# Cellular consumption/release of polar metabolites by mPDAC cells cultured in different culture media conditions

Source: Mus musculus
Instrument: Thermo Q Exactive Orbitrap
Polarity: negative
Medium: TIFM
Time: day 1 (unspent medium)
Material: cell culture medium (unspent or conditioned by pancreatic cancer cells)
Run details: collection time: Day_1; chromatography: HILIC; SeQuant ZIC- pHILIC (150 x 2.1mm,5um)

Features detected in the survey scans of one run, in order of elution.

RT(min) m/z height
11.12 144.031 4.0e4
11.12 180.006 3.1e4
11.12 332.988 2.7e4
11.12 141.010 2.3e4
11.12 94.969 2.1e4
11.12 116.026 2.1e4
11.14 375.037 1.7e5
11.14 480.958 1.1e5
11.14 462.947 8.1e4
11.14 380.053 6.8e4
11.14 236.046 6.8e4
11.14 334.102 6.7e4
11.14 370.034 6.0e4
11.14 347.043 5.4e4
11.14 352.112 4.9e4
11.14 410.966 4.6e4
11.14 366.066 4.4e4
11.14 234.023 3.9e4
11.14 400.993 3.9e4
11.14 362.052 3.8e4
11.14 379.011 3.6e4
11.14 138.981 3.3e4
11.14 340.999 2.7e4
11.14 197.041 2.5e4
11.14 158.945 2.3e4
11.14 209.069 2.1e4
11.14 97.764 2.1e4
11.16 330.904 2.2e5
11.16 348.915 1.7e5
11.16 242.993 1.1e5
11.16 234.916 9.8e4
11.16 312.893 7.5e4
11.16 259.973 5.8e4
11.16 248.010 4.4e4
11.16 297.958 4.2e4
11.16 219.980 2.2e4
11.18 314.883 2.0e5
11.18 272.926 1.0e5
11.18 332.893 9.7e4
11.18 357.950 4.4e4
11.18 256.912 2.9e4
11.18 466.926 2.8e4
11.18 143.109 2.4e4
11.18 159.436 2.0e4
11.20 352.893 1.9e5
11.20 335.968 9.8e4
11.20 450.090 3.6e4
11.20 553.906 3.4e4
11.20 574.966 3.0e4
11.20 672.944 2.8e4
11.20 176.945 2.3e4
11.22 433.946 8.1e4
11.22 455.928 3.5e4
11.22 152.988 2.4e4
11.22 178.886 2.3e4
11.22 194.998 2.2e4
11.24 531.923 1.1e5
11.24 629.903 7.5e4
11.24 201.978 7.1e4
11.24 651.884 4.3e4
11.24 175.948 4.2e4
11.24 96.980 4.1e4
11.24 522.946 3.9e4
11.24 197.897 3.7e4
11.24 87.046 2.3e4
11.24 492.827 2.0e4
11.26 135.946 5.2e4
11.26 727.881 5.0e4
11.26 132.947 4.4e4
11.26 106.014 2.6e4
11.26 137.942 2.4e4
11.26 653.848 2.2e4
11.26 114.057 2.2e4
11.26 280.912 2.0e4
11.28 118.953 2.0e5
11.28 432.860 1.7e5
11.28 414.849 1.4e5
11.28 322.047 1.1e5
11.28 140.978 7.6e4
11.28 392.908 4.9e4
11.28 496.867 3.7e4
11.28 749.864 3.1e4
11.28 178.942 2.8e4
11.28 420.025 2.2e4
11.28 73.233 2.1e4
11.30 412.886 2.3e5
11.30 510.863 1.4e5
11.30 103.004 1.3e5
11.30 180.953 7.5e4
11.30 200.945 6.2e4
11.30 158.927 4.7e4
11.30 136.951 4.3e4
11.30 152.928 2.8e4
11.30 684.838 2.5e4
11.32 96.973 1.4e5
11.32 168.992 1.1e5
11.32 96.975 7.9e4
11.32 586.859 7.4e4
11.32 266.970 5.8e4
11.32 534.808 4.8e4
11.32 572.795 3.2e4
11.32 198.920 3.0e4
11.34 328.971 1.8e5
11.34 96.962 5.0e4
11.34 804.797 3.1e4
11.34 474.816 3.0e4
11.34 828.742 2.5e4
11.34 98.826 2.3e4
11.36 608.842 9.9e4
11.36 352.917 6.9e4
11.36 326.063 5.4e4
11.36 706.820 5.1e4
11.36 85.212 3.3e4
11.36 384.521 3.3e4
11.38 137.035 1.2e5
11.38 454.980 7.9e4
11.38 632.788 6.0e4
11.38 454.842 5.5e4
11.38 85.217 3.9e4
11.38 98.026 3.9e4
11.38 668.710 3.4e4
11.38 334.994 3.0e4
11.38 458.856 2.9e4
11.38 176.945 2.7e4
11.38 89.206 2.7e4
11.38 85.251 2.4e4
11.40 133.007 2.1e5
11.40 89.025 1.9e5
11.40 116.008 1.4e5
11.40 129.040 9.7e4
11.40 88.005 5.1e4
11.40 294.403 4.8e4
11.40 184.704 4.1e4
11.40 393.047 3.8e4
11.40 192.244 3.3e4
11.40 119.312 3.0e4
11.40 176.458 2.9e4
11.40 109.239 2.6e4
11.40 506.353 2.6e4
11.40 85.189 2.4e4
11.40 85.208 2.1e4
11.42 72.993 1.0e5
11.42 238.979 9.2e4
11.42 74.024 7.1e4
11.42 532.844 6.3e4
11.42 662.391 5.8e4
11.42 278.040 5.2e4
11.42 350.358 4.8e4
11.42 168.752 4.2e4
11.42 159.438 4.1e4
11.42 128.692 3.5e4
11.42 250.852 3.4e4
11.42 92.471 3.4e4
11.42 301.904 3.3e4
11.42 271.321 3.3e4
11.42 232.614 3.2e4
11.42 287.174 3.2e4
11.42 165.602 3.0e4
11.42 541.273 2.9e4
11.42 74.219 2.6e4
11.42 105.986 2.6e4
11.42 74.843 2.4e4
11.42 94.773 2.4e4
11.42 115.947 2.4e4
11.42 117.436 2.4e4
11.42 82.637 2.3e4
11.42 80.141 2.3e4
11.42 72.391 2.3e4
11.42 79.106 2.0e4
11.44 314.908 2.0e5
11.44 274.027 1.7e5
11.44 267.038 1.6e5
11.44 159.497 1.0e5
11.44 423.938 8.5e4
11.44 159.556 5.8e4
11.44 753.664 5.5e4
11.44 188.418 4.1e4
11.44 159.012 3.9e4
11.44 216.295 3.6e4
11.44 411.495 3.6e4
11.44 205.874 3.5e4
11.44 395.753 3.1e4
11.44 97.521 2.7e4
11.44 312.353 2.7e4
11.44 90.447 2.7e4
11.44 75.477 2.6e4
11.44 87.592 2.6e4
11.44 108.137 2.6e4
11.44 99.418 2.5e4
11.44 74.231 2.4e4
11.44 88.799 2.4e4
11.46 216.930 1.8e5
11.46 159.495 9.3e4
11.46 308.994 8.2e4
11.46 434.867 7.6e4
11.46 350.364 5.1e4
11.46 523.370 4.9e4
11.46 365.015 4.4e4
11.46 464.219 4.3e4
11.46 256.743 3.6e4
11.46 98.821 3.6e4
11.46 162.540 3.2e4
11.46 384.528 3.1e4
11.46 81.553 2.9e4
11.46 104.414 2.9e4
11.46 115.984 2.7e4
11.46 173.091 2.7e4
11.46 74.224 2.7e4
11.46 271.326 2.6e4
11.46 119.946 2.6e4
11.46 115.988 2.5e4
11.46 378.890 2.4e4
11.46 71.795 2.2e4
11.48 308.971 2.3e5
11.48 271.051 4.9e4
11.48 356.864 4.1e4
11.48 245.159 3.1e4
11.48 88.770 3.0e4
11.48 221.007 2.7e4
11.48 115.992 2.5e4
11.48 85.205 2.4e4
11.48 74.245 2.4e4
11.48 104.413 2.3e4
11.48 124.003 2.3e4
11.48 93.007 2.1e4
11.50 133.003 2.1e5
11.50 132.996 1.6e5
11.50 133.037 1.2e5
11.50 423.946 7.3e4
11.50 105.937 4.3e4
11.50 865.190 4.0e4
11.50 469.735 3.6e4
11.50 363.036 3.4e4
11.50 130.846 2.9e4
11.50 205.054 2.6e4
11.50 74.222 2.1e4
11.52 280.912 3.1e4
11.52 474.815 2.4e4
11.54 394.849 9.5e4
11.54 296.059 6.6e4
11.54 387.013 6.0e4
11.54 320.970 5.9e4
11.54 299.018 5.9e4
11.54 325.080 4.5e4
11.54 662.407 3.6e4
11.54 412.860 3.5e4
11.54 367.108 2.7e4
11.54 276.898 2.5e4
11.54 86.026 2.0e4
11.56 272.949 2.2e5
11.56 96.978 1.4e5
11.56 289.035 1.4e5
11.56 236.904 1.2e5
11.56 285.021 7.7e4
11.56 315.960 7.5e4
11.56 320.070 6.7e4
11.56 362.999 5.6e4
11.56 260.028 5.5e4
11.56 183.056 4.1e4
11.56 115.041 3.5e4
11.56 416.969 3.5e4
11.56 254.938 3.0e4
11.56 181.047 2.6e4
11.56 125.901 2.1e4
11.58 394.934 8.7e4
11.58 283.032 6.8e4
11.58 222.064 3.9e4
11.58 312.985 3.7e4
11.58 396.995 3.6e4
11.58 94.994 3.3e4
11.60 355.013 1.1e5
11.60 336.890 6.4e4
11.60 428.881 2.8e4
11.60 263.041 2.2e4
11.62 272.926 2.3e5
11.62 332.893 1.7e5
11.62 350.903 1.7e5
11.62 318.981 8.0e4
11.62 256.912 6.4e4
11.62 360.014 3.4e4
11.62 174.042 2.8e4
11.62 121.034 2.6e4
11.62 335.104 2.4e4
11.62 123.990 2.3e4
11.62 310.995 2.0e4
11.64 313.972 1.2e5
11.64 410.870 9.3e4
11.64 274.874 5.0e4
11.64 386.948 3.5e4
11.64 434.817 2.3e4
11.64 182.022 2.1e4
11.66 392.946 1.3e5
11.66 306.982 1.2e5
11.66 361.010 8.0e4
11.66 392.860 7.5e4
11.66 374.850 7.1e4
11.66 255.915 6.2e4
11.66 368.915 4.0e4
11.66 256.919 3.2e4
11.66 488.849 2.6e4
11.66 470.838 2.4e4
11.66 412.028 2.3e4
11.66 396.959 2.2e4
11.66 198.993 2.1e4
11.68 241.003 8.1e4
11.68 358.890 4.1e4
11.68 108.030 2.9e4
11.68 386.959 2.3e4
11.68 166.027 2.2e4
11.68 352.852 2.1e4
11.68 753.672 2.0e4
11.70 384.960 9.9e4
11.70 238.987 2.5e4
11.70 334.998 2.2e4
11.70 159.557 2.1e4
11.72 331.904 1.3e5
11.72 175.948 8.9e4
11.72 390.872 8.2e4
11.72 580.103 6.9e4
11.72 176.945 5.8e4
11.72 332.979 4.1e4
11.72 271.937 3.6e4
11.74 152.988 1.7e5
11.74 235.994 1.2e5
11.74 313.893 5.2e4
11.74 137.942 4.9e4
11.74 235.915 4.8e4
11.74 482.106 4.2e4
11.74 159.499 3.8e4
11.74 470.923 3.1e4
11.74 240.007 3.0e4
11.74 260.912 2.5e4
11.74 512.856 2.1e4
11.76 253.926 1.8e5
11.76 565.053 8.9e4
11.76 356.901 6.8e4
11.76 260.894 3.3e4
11.76 499.153 2.5e4
11.76 488.934 2.2e4
11.76 393.947 2.1e4
11.76 523.381 2.1e4
11.76 113.050 2.1e4
11.78 254.923 1.1e5
11.78 504.871 7.8e4
11.78 410.957 4.1e4
11.78 294.883 3.4e4
11.78 238.912 3.1e4
11.78 391.950 3.0e4
11.78 196.931 2.8e4
11.78 314.891 2.7e4
11.78 338.890 2.7e4
11.78 316.890 2.2e4
11.78 220.901 2.2e4
11.78 327.073 2.1e4
11.80 408.883 2.0e5
11.80 158.945 6.4e4
11.80 486.860 4.8e4
11.80 342.932 4.5e4
11.80 195.073 4.3e4
11.80 278.923 3.8e4
11.80 176.953 3.5e4
11.80 582.849 2.5e4
11.80 350.358 2.1e4
11.82 332.901 6.0e4
11.82 224.918 3.6e4
11.82 96.974 3.0e4
11.82 199.474 2.8e4
11.82 372.861 2.7e4
11.82 233.976 2.2e4
11.85 265.975 6.2e4
11.85 329.142 6.2e4
11.85 350.912 5.2e4
11.85 263.964 2.7e4
11.85 166.976 2.4e4
11.85 131.047 2.2e4
11.87 273.015 2.4e4
11.87 184.996 2.3e4
11.87 606.228 2.1e4
11.89 170.998 1.8e5
11.89 362.054 8.3e4
11.89 77.015 5.8e4
11.89 423.934 2.9e4
11.89 505.870 2.9e4
11.89 91.041 2.7e4
11.89 127.949 2.3e4
11.91 143.109 2.1e4
11.91 498.943 2.1e4
11.91 476.962 2.0e4
11.91 114.021 2.0e4
11.93 357.002 2.1e5
11.93 523.061 8.7e4
11.93 180.054 6.7e4
11.93 186.991 5.3e4
11.93 160.963 2.9e4
11.93 143.073 2.5e4
11.95 185.991 1.1e5
11.95 282.965 7.4e4
11.95 212.038 5.7e4
11.95 378.985 5.4e4
11.95 94.994 5.4e4
